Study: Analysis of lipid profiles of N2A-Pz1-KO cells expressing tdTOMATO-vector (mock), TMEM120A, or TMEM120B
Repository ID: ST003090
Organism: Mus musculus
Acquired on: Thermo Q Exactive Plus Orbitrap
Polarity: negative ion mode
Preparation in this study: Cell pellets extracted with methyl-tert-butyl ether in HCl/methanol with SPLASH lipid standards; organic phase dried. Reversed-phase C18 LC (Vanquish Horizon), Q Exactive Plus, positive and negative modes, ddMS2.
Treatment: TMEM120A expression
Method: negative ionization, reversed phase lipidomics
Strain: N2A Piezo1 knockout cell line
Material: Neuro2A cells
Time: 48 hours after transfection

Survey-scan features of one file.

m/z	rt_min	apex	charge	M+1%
474.3875	12.96	7.8e4	-	-
825.5673	12.96	7.7e4	-	-
1026.5619	12.96	5.3e4	-	-
389.2694	12.96	5.3e4	-	-
566.4424	12.96	4.0e5	-	-
499.4000	12.96	3.3e5	1	29
407.2833	12.96	2.5e5	-	-
722.5348	12.96	2.2e5	1	46
627.5680	12.96	2.2e5	-	-
920.6332	12.96	2.1e5	1	53
824.5461	12.96	1.7e5	1	69
433.3321	12.96	1.1e5	-	-
993.5721	12.96	1.1e5	1	73
756.6384	12.96	7.6e4	-	-
791.5210	12.96	6.7e4	-	-
233.0453	12.96	5.8e4	-	-
457.4259	12.96	5.0e4	-	-
257.1758	12.96	4.7e4	-	-
832.5128	12.97	2.9e5	-	-
707.5242	12.97	2.8e5	-	-
870.5500	12.97	2.1e5	-	-
734.4775	12.97	8.6e4	-	-
764.5039	12.97	8.5e4	-	-
290.9686	12.97	8.0e4	-	-
498.9694	12.97	7.1e4	-	-
427.3598	12.97	6.0e4	-	-
471.2620	12.97	5.9e4	-	-
1040.8286	12.97	4.7e4	-	-
797.5356	12.98	2.1e5	-	-
375.3085	12.98	1.9e5	-	-
347.2718	12.98	1.1e5	-	-
373.3194	12.98	8.2e4	-	-
872.5576	12.98	6.7e4	-	-
791.5560	12.98	6.1e4	-	-
748.9443	12.98	6.0e4	-	-
848.6062	12.98	5.7e4	-	-
852.5646	12.98	4.9e4	-	-
729.4695	12.99	2.6e5	-	-
471.4417	12.99	1.5e5	-	-
857.5559	12.99	1.2e5	-	-
